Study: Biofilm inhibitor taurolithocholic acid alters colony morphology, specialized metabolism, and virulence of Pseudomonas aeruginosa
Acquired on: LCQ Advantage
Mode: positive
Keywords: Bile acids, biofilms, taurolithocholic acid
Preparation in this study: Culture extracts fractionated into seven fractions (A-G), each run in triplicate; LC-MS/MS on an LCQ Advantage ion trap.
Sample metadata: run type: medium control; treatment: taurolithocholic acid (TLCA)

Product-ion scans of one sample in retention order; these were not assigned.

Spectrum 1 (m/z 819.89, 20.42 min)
strong (>30%): 811.15 809.81 795.55 769.41 721.34 715.76 690.49 666.27 636.00 456.82 419.43 409.85 394.97
medium (5-30%): 790.95

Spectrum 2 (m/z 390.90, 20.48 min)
strong (>30%): 278.69 166.65 148.92
medium (5-30%): 260.42

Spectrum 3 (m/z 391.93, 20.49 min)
strong (>30%): 278.64 166.62 148.92
medium (5-30%): 260.48 112.59
weak (<5%): 279.66 180.63

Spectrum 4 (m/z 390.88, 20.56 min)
strong (>30%): 278.67 166.66 148.92
medium (5-30%): 260.38 180.59 162.88
weak (<5%): 259.08

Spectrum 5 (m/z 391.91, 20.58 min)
strong (>30%): 278.66 166.67 148.94
medium (5-30%): 260.36 112.54
weak (<5%): 279.76 162.91

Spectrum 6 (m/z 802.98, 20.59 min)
strong (>30%): 803.07 793.77 762.98 516.85 507.69 370.16
medium (5-30%): 757.06 717.82 590.86 558.14 440.80 412.70 310.74 244.75

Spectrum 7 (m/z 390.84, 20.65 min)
strong (>30%): 278.66 166.66 148.92
medium (5-30%): 260.33
weak (<5%): 112.71

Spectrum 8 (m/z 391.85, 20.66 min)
strong (>30%): 278.73 166.66 148.91
medium (5-30%): 260.44
weak (<5%): 112.55

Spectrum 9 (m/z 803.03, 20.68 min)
strong (>30%): 803.19 775.11 771.34 767.11 742.30 643.60 614.08 470.99
medium (5-30%): 695.85 691.27 671.30 505.11 406.19 401.01

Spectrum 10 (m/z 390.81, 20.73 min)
strong (>30%): 278.67 166.72 148.90
medium (5-30%): 260.54 259.77 180.54 166.01 112.49

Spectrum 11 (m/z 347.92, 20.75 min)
strong (>30%): 347.97 333.77 330.78 319.74 318.63 315.84 309.59 306.10 305.29 294.42 273.71 267.08 234.79
medium (5-30%): 252.76

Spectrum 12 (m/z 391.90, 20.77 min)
strong (>30%): 278.72 166.65 148.92
medium (5-30%): 279.83 260.43
weak (<5%): 277.92

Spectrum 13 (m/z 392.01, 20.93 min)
strong (>30%): 278.69 166.72 148.90
medium (5-30%): 260.46 259.74 112.60
weak (<5%): 279.73 277.82

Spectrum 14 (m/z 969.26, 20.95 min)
strong (>30%): 941.24 901.24 735.20 715.19
medium (5-30%): 951.29 911.07 830.07 772.12 608.08 580.24 550.08 538.11 488.93 353.99

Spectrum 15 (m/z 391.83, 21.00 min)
strong (>30%): 278.68 166.62 148.92
medium (5-30%): 260.22 162.78

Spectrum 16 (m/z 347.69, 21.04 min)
strong (>30%): 314.80 302.92 300.92 274.98 273.83 252.05
medium (5-30%): 347.92 338.92 329.56 316.11 304.83 267.34 265.40 219.13

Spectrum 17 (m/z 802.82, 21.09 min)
strong (>30%): 802.72 794.95 757.08 754.72 737.31 713.15 640.79
medium (5-30%): 785.16 774.48 770.30 740.00 688.68 476.38 419.14

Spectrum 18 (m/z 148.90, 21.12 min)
strong (>30%): 148.72 134.45 116.59
medium (5-30%): 129.82 115.96
weak (<5%): 133.63 103.60

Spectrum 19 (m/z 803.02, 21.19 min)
strong (>30%): 803.06 793.32 744.64 718.14
medium (5-30%): 787.16 781.95 770.51 763.97 711.40 575.76 491.40 465.84 453.50 412.89

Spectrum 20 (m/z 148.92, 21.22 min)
strong (>30%): 134.43 116.62
medium (5-30%): 148.75 131.13 129.77 121.64 115.89
weak (<5%): 101.43

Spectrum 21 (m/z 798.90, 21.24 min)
strong (>30%): 783.78 636.84
medium (5-30%): 787.50 780.03 767.10 756.12 738.83 702.96 692.94 674.71 671.92 657.22 633.79 331.02

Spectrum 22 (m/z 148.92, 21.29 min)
strong (>30%): 134.49 116.56
medium (5-30%): 148.68 130.58 129.94 115.86 104.85
weak (<5%): 101.93

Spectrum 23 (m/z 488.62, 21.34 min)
strong (>30%): 488.90 473.75 443.12 394.25 393.32 359.12
medium (5-30%): 480.30 453.15 355.12 347.02 330.91 291.66 264.79 195.49

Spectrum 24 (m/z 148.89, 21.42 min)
strong (>30%): 134.56 116.50
medium (5-30%): 148.78 133.85 104.79

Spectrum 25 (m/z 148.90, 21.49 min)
strong (>30%): 134.53 116.53
medium (5-30%): 148.91 138.56 129.67 83.98
weak (<5%): 101.76

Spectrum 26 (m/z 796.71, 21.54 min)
strong (>30%): 721.07 654.75
medium (5-30%): 791.47 757.09 750.92 732.76 712.74 692.18 670.39 668.04 578.54 508.84 421.88 369.34

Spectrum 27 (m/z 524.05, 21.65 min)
strong (>30%): 524.02 513.59 503.63 490.28 467.70 454.84 452.37
medium (5-30%): 509.01 506.14 491.46 468.31 412.69 398.28 286.50

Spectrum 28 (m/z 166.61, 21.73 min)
strong (>30%): 152.50 134.59 119.85
medium (5-30%): 166.54 148.91 148.27 138.81 120.68 119.21

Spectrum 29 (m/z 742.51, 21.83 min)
strong (>30%): 583.94
medium (5-30%): 742.11 718.66 710.54 654.17 631.05 622.39 554.16 511.92 450.87 387.16

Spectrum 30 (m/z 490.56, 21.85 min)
strong (>30%): 378.67 284.15 266.74
medium (5-30%): 479.19 472.32 446.57 410.63 409.65 396.23 390.12 377.82 296.69 280.41 272.49

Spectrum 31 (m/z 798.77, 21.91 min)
strong (>30%): 789.41 770.37 688.22 666.74 635.02
medium (5-30%): 787.91 769.33 730.56 707.28 694.07 671.56 660.39 595.05 582.01

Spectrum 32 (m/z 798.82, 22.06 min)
strong (>30%): 777.16 767.28 754.96 729.60 699.26 671.57 670.94 652.64 637.53 548.89 544.87 506.49 352.74
medium (5-30%): 752.89

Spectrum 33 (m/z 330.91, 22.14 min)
strong (>30%): 312.80 294.93
medium (5-30%): 276.91

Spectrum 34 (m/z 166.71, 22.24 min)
strong (>30%): 166.59 152.50 134.64 119.91
medium (5-30%): 151.47 149.00 148.25 138.92
weak (<5%): 94.78

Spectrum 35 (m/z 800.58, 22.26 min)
strong (>30%): 798.99 782.63 772.60 765.25 755.63 753.99 730.90 673.37 630.52 607.63 547.50 482.31
medium (5-30%): 778.65 768.07

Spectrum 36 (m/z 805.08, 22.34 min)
strong (>30%): 413.97 413.01
medium (5-30%): 786.40 759.26 689.92 669.80
weak (<5%): 762.86 721.60 547.96

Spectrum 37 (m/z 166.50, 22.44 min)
strong (>30%): 166.65 152.46 148.77 134.64 119.93
medium (5-30%): 132.86 120.94 106.88

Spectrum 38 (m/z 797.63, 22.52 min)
strong (>30%): 790.76 778.51 754.37 753.08 751.91 739.81 721.89 713.70 703.01 657.19 573.44 439.69 365.88 306.85

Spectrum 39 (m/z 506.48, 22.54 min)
strong (>30%): 468.86 427.44 412.83 389.71
medium (5-30%): 504.17 496.40 488.15 487.42 462.36 423.33 403.85 288.76 285.89 148.64

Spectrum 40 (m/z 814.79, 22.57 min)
strong (>30%): 796.55 778.04 748.33 690.75 637.91 627.48 567.78 505.06
medium (5-30%): 783.05 735.05 560.86 456.74 442.43 437.95

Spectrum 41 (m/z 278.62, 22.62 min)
strong (>30%): 204.66 166.63 148.82
medium (5-30%): 279.02 264.78 264.14 260.68 235.66 180.91 172.82 164.82 122.65 86.67

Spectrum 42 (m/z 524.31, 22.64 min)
strong (>30%): 524.33 514.68 507.16 500.53 472.02 434.96 424.38 417.58 380.23 368.71 368.08 298.65 210.37 208.80

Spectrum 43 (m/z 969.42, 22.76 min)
strong (>30%): 941.27 735.18
medium (5-30%): 925.42 901.27 856.30 784.13 772.23 715.19 608.01 579.98 550.02 538.14 495.08 488.93

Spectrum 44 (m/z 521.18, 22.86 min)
strong (>30%): 520.95 503.04 486.62 464.73 420.91 243.93 242.88
medium (5-30%): 504.43 490.34 485.81 471.61 419.75 401.42 277.83

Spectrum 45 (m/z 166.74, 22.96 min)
strong (>30%): 152.54 148.67 134.47 119.86
medium (5-30%): 139.00
weak (<5%): 123.73

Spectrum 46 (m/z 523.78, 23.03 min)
strong (>30%): 515.80 507.48 470.40 466.41 429.77 414.31 410.17 396.32 292.20
medium (5-30%): 474.66 401.13 391.82 386.56 310.00

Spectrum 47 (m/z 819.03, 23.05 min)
strong (>30%): 818.72 800.45 781.09 770.71 768.77 672.89 664.24 647.06 534.08 522.78 427.96
medium (5-30%): 710.50 508.65 282.72

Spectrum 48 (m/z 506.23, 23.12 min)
strong (>30%): 505.94 491.42 475.21 470.91 449.02 425.63 392.86 344.96 270.82 188.03
medium (5-30%): 473.25 399.25 373.91 353.02

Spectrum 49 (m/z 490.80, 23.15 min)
strong (>30%): 410.10 378.74 377.95 298.29 266.63
medium (5-30%): 490.40 475.94 461.19 408.49 286.96 284.29 280.58 265.49 230.61

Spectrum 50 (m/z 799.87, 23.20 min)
strong (>30%): 800.02 789.96 771.24 770.51 763.34 755.35 754.38 746.22 707.13 706.02 562.95 508.76 484.98 381.23

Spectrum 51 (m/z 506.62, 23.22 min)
strong (>30%): 506.84 482.64 474.49 467.58 377.30 375.79 365.31 319.53
medium (5-30%): 394.71 345.47 330.89 311.31 289.92 198.90

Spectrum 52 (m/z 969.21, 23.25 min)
strong (>30%): 941.35 901.25 735.18 715.21
medium (5-30%): 925.41 784.37 772.21 754.37 608.09 580.06 549.91 538.12 495.00 488.98

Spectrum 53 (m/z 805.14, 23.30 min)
strong (>30%): 414.06 413.11
medium (5-30%): 805.35 789.42 769.23 617.38 599.79
weak (<5%): 609.36

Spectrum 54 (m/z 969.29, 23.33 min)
strong (>30%): 941.24 901.21 735.22
medium (5-30%): 898.17 772.21 754.38 715.13 608.10 580.05 549.98 538.04 489.05 361.98 353.94

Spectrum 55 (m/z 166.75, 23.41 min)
strong (>30%): 166.52 152.49 148.85 134.62 119.78
medium (5-30%): 138.83
weak (<5%): 164.55

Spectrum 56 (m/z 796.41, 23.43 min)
strong (>30%): 741.52 730.79 652.03 595.69 559.13
medium (5-30%): 779.26 676.04 669.00 655.88 638.78 623.02 581.49 503.31 414.84

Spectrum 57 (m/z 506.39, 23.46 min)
strong (>30%): 500.55 493.49 491.41 457.86 434.81 426.37 417.46 375.78 369.27 350.72 313.88 309.92
medium (5-30%): 489.52 348.70

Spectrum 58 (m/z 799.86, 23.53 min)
strong (>30%): 799.92 753.62 734.58 713.23 681.91 595.91 346.61
medium (5-30%): 794.78 785.04 763.46 668.06 585.01 496.24 380.72

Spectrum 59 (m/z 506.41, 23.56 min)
strong (>30%): 506.23 491.74 489.35 474.92 458.41 444.88 442.90 391.81 340.73 314.08 310.78 296.51 256.22 244.96

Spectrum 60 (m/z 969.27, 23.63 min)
strong (>30%): 941.31 901.30 735.23 715.21
medium (5-30%): 969.23 951.38 784.26 772.24 666.98 608.19 550.13 538.07 489.11 353.79
